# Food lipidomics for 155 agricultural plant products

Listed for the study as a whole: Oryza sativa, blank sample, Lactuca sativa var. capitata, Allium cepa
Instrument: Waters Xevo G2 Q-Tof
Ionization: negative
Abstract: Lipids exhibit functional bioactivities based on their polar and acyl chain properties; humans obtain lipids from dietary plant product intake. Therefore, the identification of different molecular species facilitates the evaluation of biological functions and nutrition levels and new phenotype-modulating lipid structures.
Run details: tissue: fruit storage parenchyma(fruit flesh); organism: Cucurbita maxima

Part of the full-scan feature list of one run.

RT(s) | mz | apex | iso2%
9 | 180.839 | 8.1e2 | -
13 | 377.085 | 5.3e3 | -
14 | 683.224 | 4.4e3 | -
14 | 178.842 | 1.7e3 | -
14 | 180.839 | 8.7e2 | -
14 | 409.094 | 8.3e2 | -
15 | 341.108 | 6.9e4 | 3
15 | 387.113 | 7.8e3 | 5
15 | 179.056 | 5.7e3 | -
15 | 131.034 | 1.0e3 | -
15 | 119.035 | 1.0e3 | -
16 | 113.024 | 4.0e3 | -
16 | 161.044 | 2.5e3 | -
16 | 101.023 | 2.3e3 | -
16 | 431.192 | 2.3e3 | -
16 | 325.091 | 2.1e3 | -
16 | 143.033 | 1.9e3 | -
16 | 177.040 | 8.4e2 | -
16 | 134.046 | 7.9e2 | -
17 | 433.207 | 1.2e3 | -
17 | 129.018 | 9.2e2 | -
18 | 433.203 | 8.4e2 | -
18 | 431.140 | 3.5e3 | -
18 | 367.104 | 2.7e3 | -
19 | 377.085 | 5.2e3 | 31
19 | 404.103 | 2.3e3 | -
20 | 178.842 | 2.8e3 | -
20 | 180.840 | 8.9e2 | -
22 | 210.949 | 9.1e2 | -
23 | 176.843 | 1.5e3 | -
24 | 146.937 | 2.0e3 | -
24 | 132.868 | 1.5e3 | -
24 | 182.921 | 1.4e3 | -
24 | 210.946 | 7.7e2 | -
24 | 206.970 | 9.7e2 | -
24 | 190.928 | 8.9e2 | -
25 | 180.922 | 1.8e3 | -
25 | 180.924 | 1.6e3 | -
25 | 134.865 | 1.2e3 | -
31 | 132.867 | 8.0e2 | -
32 | 176.843 | 1.2e3 | -
32 | 162.839 | 8.8e2 | -
39 | 180.841 | 8.9e2 | -
40 | 109.040 | 8.4e2 | -
40 | 187.861 | 8.7e2 | -
44 | 176.844 | 1.1e3 | -
45 | 210.950 | 8.6e2 | -
48 | 180.840 | 9.3e2 | -
52 | 180.923 | 8.2e2 | -
54 | 180.923 | 8.0e2 | -
55 | 160.842 | 8.1e2 | -
56 | 109.040 | 7.9e2 | -
59 | 109.042 | 8.5e2 | -
60 | 180.839 | 1.0e3 | -
61 | 176.841 | 9.9e2 | -
64 | 176.843 | 1.3e3 | -
65 | 210.950 | 8.2e2 | -
65 | 134.865 | 7.9e2 | -
74 | 180.838 | 1.1e3 | -
75 | 160.841 | 1.1e3 | -
81 | 176.844 | 1.2e3 | -
85 | 180.841 | 1.3e3 | -
85 | 219.847 | 7.8e2 | -
88 | 295.224 | 9.1e2 | -
88 | 189.855 | 1.4e3 | -
97 | 180.840 | 1.0e3 | -
100 | 162.839 | 9.0e2 | -
100 | 564.335 | 1.1e3 | -
100 | 483.276 | 1.1e3 | -
102 | 476.275 | 7.9e2 | -
105 | 187.863 | 8.8e2 | -
106 | 180.842 | 8.2e2 | -
107 | 485.282 | 1.5e4 | 5
112 | 197.808 | 8.5e2 | -
114 | 540.329 | 1.2e3 | -
115 | 452.277 | 1.7e3 | -
117 | 178.842 | 2.5e3 | -
117 | 160.841 | 1.0e3 | -
121 | 197.806 | 1.1e3 | -
122 | 566.345 | 1.1e3 | -
122 | 109.040 | 8.4e2 | -
123 | 176.843 | 1.5e3 | -
129 | 610.373 | 1.4e4 | 9
130 | 550.353 | 1.2e3 | -
130 | 187.867 | 8.0e2 | -
135 | 109.042 | 8.4e2 | -
136 | 669.446 | 8.6e2 | -
137 | 195.811 | 9.0e2 | -
138 | 853.531 | 8.4e2 | -
140 | 610.378 | 1.0e3 | -
141 | 197.808 | 9.7e2 | -
143 | 178.841 | 1.9e3 | -
143 | 219.846 | 8.4e2 | -
145 | 178.844 | 1.7e3 | -
145 | 197.809 | 1.0e3 | -
145 | 160.842 | 7.7e2 | -
146 | 1023.567 | 1.0e3 | -
148 | 180.841 | 1.2e3 | -
149 | 195.811 | 1.5e3 | -
149 | 825.538 | 8.1e2 | -
150 | 849.495 | 8.3e2 | -
152 | 1129.624 | 1.5e3 | -
153 | 1160.635 | 9.1e2 | -
154 | 1159.628 | 1.4e3 | -
154 | 1113.622 | 1.1e3 | -
156 | 180.838 | 9.4e2 | -
156 | 195.814 | 7.8e2 | -
157 | 856.507 | 1.1e3 | -
157 | 871.490 | 1.4e3 | -
157 | 219.847 | 8.0e2 | -
158 | 855.496 | 1.7e3 | -
158 | 857.494 | 8.7e2 | -
160 | 279.234 | 1.2e3 | -
160 | 999.582 | 7.9e2 | -
160 | 1014.564 | 9.2e2 | -
161 | 195.812 | 8.4e2 | -
161 | 669.451 | 9.4e2 | -
161 | 176.843 | 1.7e3 | -
161 | 1132.628 | 8.2e2 | -
161 | 997.575 | 2.4e3 | -
162 | 951.565 | 2.0e3 | -
162 | 968.565 | 9.4e2 | -
163 | 693.443 | 8.0e2 | -
163 | 1116.634 | 1.8e3 | -
164 | 1153.598 | 1.1e3 | -
164 | 1161.640 | 4.4e3 | 24
164 | 851.516 | 8.8e2 | -
164 | 1177.628 | 8.4e2 | -
164 | 1131.630 | 3.2e3 | -
164 | 829.481 | 7.9e2 | -
165 | 1115.635 | 2.5e3 | -
165 | 838.529 | 1.8e3 | -
165 | 854.524 | 1.2e3 | -
165 | 1151.612 | 1.4e3 | -
166 | 1132.638 | 2.1e3 | -
166 | 849.500 | 1.5e3 | -
166 | 832.498 | 2.5e3 | -
166 | 838.520 | 1.2e3 | -
166 | 195.810 | 9.8e2 | -
166 | 847.493 | 5.5e3 | -
166 | 197.810 | 1.0e3 | -
167 | 864.494 | 9.0e2 | -
167 | 848.495 | 2.8e3 | -
167 | 831.493 | 4.8e3 | -
167 | 863.494 | 1.6e3 | -
168 | 874.510 | 9.5e2 | -
168 | 853.526 | 1.0e3 | -
168 | 669.458 | 9.5e2 | -
168 | 197.808 | 1.3e3 | -
169 | 873.513 | 1.2e3 | -
169 | 873.501 | 1.4e3 | -
169 | 855.507 | 8.9e2 | -
170 | 832.510 | 9.5e2 | -
170 | 857.508 | 2.2e3 | -
171 | 178.842 | 2.4e3 | -
171 | 829.478 | 7.8e2 | -
171 | 1017.586 | 1.1e3 | -
171 | 693.456 | 1.0e3 | -
171 | 760.480 | 2.2e3 | -
172 | 776.487 | 1.0e3 | -
172 | 759.482 | 4.9e3 | -
172 | 955.590 | 1.1e3 | -
172 | 953.582 | 5.7e3 | -
173 | 1016.583 | 2.3e3 | -
173 | 775.474 | 2.2e3 | -
173 | 1015.576 | 1.7e3 | -
173 | 999.588 | 5.9e3 | 20
173 | 1005.557 | 1.1e3 | -
173 | 989.560 | 2.4e3 | 44
173 | 760.487 | 1.7e3 | -
173 | 954.585 | 3.0e3 | -
174 | 969.577 | 3.6e3 | -
175 | 1180.639 | 7.8e2 | -
175 | 849.507 | 4.5e3 | -
175 | 1015.592 | 1.5e3 | -
175 | 1107.628 | 1.1e3 | -
175 | 833.509 | 3.3e3 | -
175 | 1133.644 | 2.7e3 | 21
175 | 1163.653 | 2.6e3 | -
175 | 805.510 | 1.0e3 | -
176 | 865.511 | 2.0e3 | -
176 | 1118.652 | 1.4e3 | -
176 | 856.536 | 2.6e3 | -
176 | 850.506 | 2.1e3 | 78
176 | 176.844 | 1.8e3 | -
176 | 825.493 | 1.4e3 | -
176 | 1137.649 | 1.1e3 | -
176 | 841.545 | 1.9e3 | -
176 | 866.515 | 1.1e3 | -
176 | 789.511 | 8.7e2 | -
177 | 836.527 | 1.8e3 | 32
177 | 840.538 | 3.9e3 | -
177 | 997.569 | 1.2e3 | -
177 | 852.520 | 1.5e3 | -
178 | 1015.575 | 9.3e2 | -
178 | 855.546 | 9.2e2 | -
178 | 835.520 | 3.1e3 | -
178 | 859.525 | 1.6e3 | -
178 | 857.532 | 1.3e3 | -
178 | 669.442 | 9.8e2 | -
